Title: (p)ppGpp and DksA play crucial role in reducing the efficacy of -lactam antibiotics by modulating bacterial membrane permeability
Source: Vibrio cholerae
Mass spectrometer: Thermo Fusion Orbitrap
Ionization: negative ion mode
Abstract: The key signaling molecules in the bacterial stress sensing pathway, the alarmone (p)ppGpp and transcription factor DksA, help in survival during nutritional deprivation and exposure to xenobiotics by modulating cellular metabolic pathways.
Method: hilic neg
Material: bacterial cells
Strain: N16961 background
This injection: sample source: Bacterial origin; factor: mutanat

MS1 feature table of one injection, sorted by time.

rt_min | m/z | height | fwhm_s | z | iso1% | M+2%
2.00 | 587.330 | 1.7e4 | 20 | - | - | -
2.00 | 728.671 | 1.7e4 | 12 | - | - | -
2.00 | 384.483 | 1.7e4 | 14 | - | - | -
2.00 | 605.663 | 1.7e4 | 11 | - | - | -
2.00 | 445.322 | 1.7e4 | 20 | - | - | -
2.00 | 841.335 | 1.7e4 | 18 | - | - | -
2.00 | 768.668 | 1.7e4 | 18 | - | - | -
2.00 | 553.325 | 1.7e4 | 20 | - | - | -
2.00 | 657.335 | 1.6e4 | 20 | - | - | -
2.00 | 781.675 | 1.6e4 | 9 | - | - | -
2.00 | 701.644 | 1.6e4 | 23 | - | - | -
2.00 | 845.648 | 1.6e4 | 28 | - | - | -
2.00 | 731.001 | 1.6e4 | 7 | 3 | 140 | -
2.00 | 332.479 | 1.6e4 | 12 | - | - | -
2.00 | 945.344 | 1.5e4 | 16 | - | - | -
2.00 | 276.480 | 1.5e4 | 16 | - | - | -
2.00 | 890.011 | 1.5e4 | 16 | 2 | 104 | -
2.00 | 838.340 | 1.5e4 | 23 | - | - | -
2.00 | 427.654 | 1.4e4 | 16 | - | - | -
2.00 | 518.656 | 1.4e4 | 14 | - | - | -
2.00 | 434.491 | 1.4e4 | 21 | - | - | -
2.00 | 496.328 | 1.3e4 | 12 | - | - | -
2.00 | 944.679 | 1.3e4 | 23 | - | - | -
2.00 | 623.996 | 1.2e4 | 14 | - | - | -
2.00 | 428.985 | 1.2e4 | 20 | - | - | -
2.00 | 984.008 | 1.2e4 | 12 | - | - | -
2.00 | 304.978 | 1.2e4 | 14 | - | - | -
2.00 | 410.652 | 1.2e4 | 11 | - | - | -
2.00 | 799.343 | 1.1e4 | 12 | - | - | -
2.00 | 732.666 | 1.1e4 | 18 | - | - | -
2.00 | 703.641 | 1.1e4 | 27 | - | - | -
2.00 | 943.350 | 1.1e4 | 12 | - | - | -
2.00 | 679.662 | 1.1e4 | 20 | - | - | -
2.00 | 543.493 | 1.0e4 | 14 | - | - | -
2.00 | 586.664 | 1.0e4 | 12 | - | - | -
2.00 | 656.669 | 1.0e4 | 16 | - | - | -
2.00 | 870.680 | 1.0e4 | 23 | - | - | -
2.00 | 930.763 | 9.8e3 | 18 | 2 | 158 | -
2.00 | 623.330 | 9.4e3 | 14 | - | - | -
2.00 | 932.758 | 9.4e3 | 20 | - | - | -
2.00 | 505.967 | 9.1e3 | 27 | - | - | -
2.00 | 644.327 | 8.3e3 | 14 | - | - | -
2.03 | 127.943 | 4.8e4 | 18 | - | - | -
2.03 | 108.920 | 4.6e4 | 16 | - | - | -
2.03 | 248.979 | 4.6e4 | 16 | - | - | -
2.03 | 407.989 | 4.1e4 | 18 | - | - | -
2.03 | 497.660 | 4.0e4 | 12 | - | - | -
2.03 | 981.346 | 3.9e4 | 20 | - | - | -
2.03 | 980.680 | 3.6e4 | 20 | - | - | -
2.03 | 479.992 | 3.5e4 | 16 | - | - | -
2.03 | 331.480 | 3.3e4 | 14 | - | - | -
2.03 | 355.985 | 3.3e4 | 14 | - | - | -
2.03 | 677.665 | 3.1e4 | 18 | - | - | -
2.03 | 327.486 | 3.0e4 | 16 | - | - | -
2.03 | 218.941 | 2.9e4 | 21 | - | - | -
2.03 | 766.004 | 2.9e4 | 20 | - | - | -
2.03 | 766.670 | 2.8e4 | 18 | - | - | -
2.03 | 642.330 | 2.7e4 | 14 | - | - | -
2.03 | 199.970 | 2.4e4 | 18 | - | - | -
2.03 | 835.511 | 2.3e4 | 20 | - | - | -
2.03 | 444.656 | 2.3e4 | 14 | - | - | -
2.03 | 408.988 | 2.1e4 | 18 | - | - | -
2.03 | 358.980 | 2.1e4 | 14 | - | - | -
2.03 | 732.000 | 2.1e4 | 14 | - | - | -
2.03 | 803.337 | 2.0e4 | 16 | - | - | -
2.03 | 382.486 | 2.0e4 | 16 | - | - | -
2.03 | 91.967 | 1.9e4 | 16 | - | - | -
2.03 | 426.988 | 1.9e4 | 11 | - | - | -
2.03 | 836.758 | 1.7e4 | 20 | 2 | 92 | -
2.03 | 553.991 | 1.7e4 | 18 | - | - | -
2.03 | 513.996 | 1.6e4 | 11 | - | - | -
2.03 | 300.984 | 1.6e4 | 16 | - | - | -
2.03 | 446.653 | 1.6e4 | 14 | - | - | -
2.03 | 843.651 | 1.5e4 | 28 | - | - | -
2.03 | 426.323 | 1.5e4 | 12 | - | - | -
2.03 | 110.917 | 1.4e4 | 14 | - | - | -
2.03 | 925.680 | 1.4e4 | 20 | - | - | -
2.03 | 352.989 | 1.4e4 | 11 | - | - | -
2.03 | 606.329 | 1.4e4 | 16 | - | - | -
2.03 | 587.995 | 1.3e4 | 16 | - | - | -
2.03 | 838.755 | 1.3e4 | 21 | - | - | -
2.03 | 277.478 | 1.2e4 | 9 | - | - | -
2.03 | 661.996 | 1.1e4 | 11 | - | - | -
2.03 | 950.743 | 1.1e4 | 23 | - | - | -
2.03 | 700.313 | 9.9e3 | 28 | - | - | -
2.03 | 514.995 | 9.7e3 | 14 | - | - | -
2.03 | 274.483 | 9.5e3 | 14 | - | - | -
2.03 | 544.491 | 9.3e3 | 11 | - | - | -
2.03 | 568.996 | 8.9e3 | 18 | - | - | -
2.03 | 474.453 | 8.3e3 | 12 | - | - | -
2.06 | 478.294 | 2.6e4 | 12 | - | - | -
2.06 | 216.906 | 2.1e4 | 32 | - | - | -
2.06 | 844.983 | 1.7e4 | 27 | - | - | -
2.06 | 214.908 | 1.4e4 | 30 | - | - | -
2.06 | 846.979 | 1.3e4 | 30 | - | - | -
2.06 | 876.005 | 1.2e4 | 20 | - | - | -
2.06 | 124.991 | 1.2e4 | 7 | - | - | -
2.06 | 218.903 | 9.8e3 | 30 | - | - | -
2.09 | 374.245 | 5.0e4 | 62 | - | - | -
2.09 | 75.009 | 4.6e4 | 18 | - | - | -
2.09 | 745.503 | 4.6e4 | 18 | - | - | -
2.09 | 137.987 | 4.4e4 | 7 | - | - | -
2.09 | 173.082 | 2.5e4 | 14 | - | - | -
2.09 | 102.019 | 2.5e4 | 21 | - | - | -
2.09 | 142.051 | 2.4e4 | 28 | - | - | -
2.09 | 100.004 | 2.1e4 | 7 | - | - | -
2.09 | 144.066 | 1.6e4 | 16 | - | - | -
2.09 | 718.475 | 1.4e4 | 11 | - | - | -
2.09 | 159.066 | 1.3e4 | 18 | - | - | -
2.09 | 365.247 | 1.2e4 | 30 | - | - | -
2.09 | 182.046 | 1.1e4 | 9 | - | - | -
2.12 | 190.018 | 4.6e4 | 11 | - | - | -
2.12 | 112.897 | 4.5e4 | 41 | - | - | -
2.12 | 130.889 | 3.7e4 | 9 | - | - | -
2.12 | 128.892 | 3.7e4 | 11 | - | - | -
2.12 | 146.867 | 3.5e4 | 11 | - | - | -
2.12 | 144.870 | 3.4e4 | 9 | - | - | -
2.12 | 181.014 | 2.4e4 | 18 | - | - | -
2.12 | 132.868 | 2.4e4 | 83 | - | - | -
2.12 | 265.148 | 2.1e4 | 18 | - | - | -
2.12 | 232.083 | 1.7e4 | 20 | - | - | -
2.12 | 218.067 | 1.6e4 | 12 | - | - | -
2.12 | 185.118 | 1.3e4 | 27 | - | - | -
2.12 | 134.865 | 1.3e4 | 41 | - | - | -
2.12 | 132.886 | 1.2e4 | 36 | - | - | -
2.12 | 145.087 | 1.0e4 | 44 | - | - | -
2.15 | 166.835 | 4.7e4 | 7 | - | - | -
2.15 | 186.828 | 3.9e4 | 7 | - | - | -
2.15 | 164.838 | 3.8e4 | 9 | - | - | -
2.15 | 339.200 | 3.2e4 | 18 | - | - | -
2.15 | 132.900 | 2.8e4 | 18 | - | - | -
2.15 | 166.836 | 2.7e4 | 11 | - | - | -
2.15 | 222.968 | 2.6e4 | 12 | - | - | -
2.15 | 277.133 | 2.6e4 | 12 | - | - | -
2.15 | 292.071 | 2.4e4 | 18 | - | - | -
2.15 | 262.759 | 2.2e4 | 23 | - | - | -
2.15 | 214.049 | 2.2e4 | 21 | - | - | -
2.15 | 263.081 | 2.1e4 | 11 | - | - | -
2.15 | 115.921 | 2.0e4 | 9 | - | - | -
2.15 | 161.842 | 1.8e4 | 9 | - | - | -
2.15 | 96.922 | 1.8e4 | 14 | - | - | -
2.15 | 277.096 | 1.7e4 | 7 | - | - | -
2.15 | 168.857 | 1.6e4 | 35 | - | - | -
2.15 | 168.832 | 1.6e4 | 9 | - | - | -
2.15 | 159.845 | 1.6e4 | 9 | - | - | -
2.15 | 166.860 | 1.6e4 | 39 | - | - | -
2.15 | 329.153 | 1.5e4 | 48 | - | - | -
2.15 | 118.041 | 1.4e4 | 16 | - | - | -
2.15 | 238.049 | 1.3e4 | 9 | - | - | -
2.15 | 708.352 | 1.3e4 | 18 | - | - | -
2.15 | 109.041 | 1.3e4 | 197 | - | - | -
2.15 | 412.622 | 1.2e4 | 14 | - | - | -
2.15 | 136.893 | 1.2e4 | 14 | - | - | -
2.15 | 293.055 | 1.2e4 | 12 | - | - | -
2.15 | 159.030 | 1.2e4 | 12 | - | - | -
2.15 | 157.908 | 1.2e4 | 9 | - | - | -
2.15 | 187.061 | 1.1e4 | 12 | - | - | -
2.15 | 160.844 | 1.1e4 | 34 | - | - | -
2.15 | 312.086 | 1.0e4 | 9 | - | - | -
2.15 | 279.130 | 9.8e3 | 11 | - | - | -
2.15 | 300.193 | 9.6e3 | 12 | - | - | -
2.15 | 645.450 | 8.9e3 | 9 | - | - | -
2.15 | 141.092 | 8.0e3 | 113 | - | - | -
2.15 | 294.068 | 7.4e3 | 9 | - | - | -
2.15 | 201.077 | 6.6e3 | 9 | - | - | -
2.18 | 406.630 | 5.1e4 | 20 | - | - | -
2.18 | 408.627 | 5.0e4 | 35 | - | - | -
2.18 | 316.723 | 4.9e4 | 37 | - | - | -
2.18 | 482.559 | 4.7e4 | 34 | - | - | -
2.18 | 336.692 | 4.2e4 | 32 | - | - | -
2.18 | 390.217 | 4.1e4 | 16 | - | - | -
2.18 | 480.562 | 4.1e4 | 34 | - | - | -
2.18 | 98.025 | 4.0e4 | 41 | - | - | -
2.18 | 484.557 | 3.8e4 | 11 | - | - | -
2.18 | 318.720 | 3.8e4 | 39 | - | - | -
2.18 | 556.492 | 3.3e4 | 16 | - | - | -
2.18 | 314.726 | 3.0e4 | 18 | - | - | -
2.18 | 410.624 | 2.9e4 | 21 | - | - | -
2.18 | 242.790 | 2.9e4 | 37 | - | - | -
2.18 | 292.144 | 2.6e4 | 16 | - | - | -
2.18 | 503.301 | 2.5e4 | 32 | - | - | -
2.18 | 558.489 | 2.4e4 | 20 | - | - | -
2.18 | 392.653 | 2.4e4 | 35 | - | - | -
2.18 | 141.019 | 2.2e4 | 11 | - | - | -
2.18 | 404.632 | 2.2e4 | 37 | - | - | -
2.18 | 554.495 | 2.1e4 | 20 | - | - | -
2.18 | 390.656 | 2.1e4 | 35 | - | - | -
2.18 | 464.588 | 2.0e4 | 30 | - | - | -
2.18 | 78.035 | 1.9e4 | 9 | - | - | -
2.18 | 630.425 | 1.9e4 | 18 | - | - | -
2.18 | 560.487 | 1.8e4 | 16 | - | - | -
2.18 | 240.793 | 1.7e4 | 37 | - | - | -
2.18 | 226.049 | 1.7e4 | 14 | - | - | -
2.18 | 320.717 | 1.7e4 | 16 | - | - | -
2.18 | 540.518 | 1.7e4 | 37 | - | - | -
2.18 | 387.091 | 1.7e4 | 14 | - | - | -
2.18 | 424.247 | 1.6e4 | 12 | - | - | -
2.18 | 478.565 | 1.6e4 | 30 | - | - | -
2.18 | 706.355 | 1.6e4 | 12 | - | - | -
2.18 | 134.943 | 1.6e4 | 46 | - | - | -
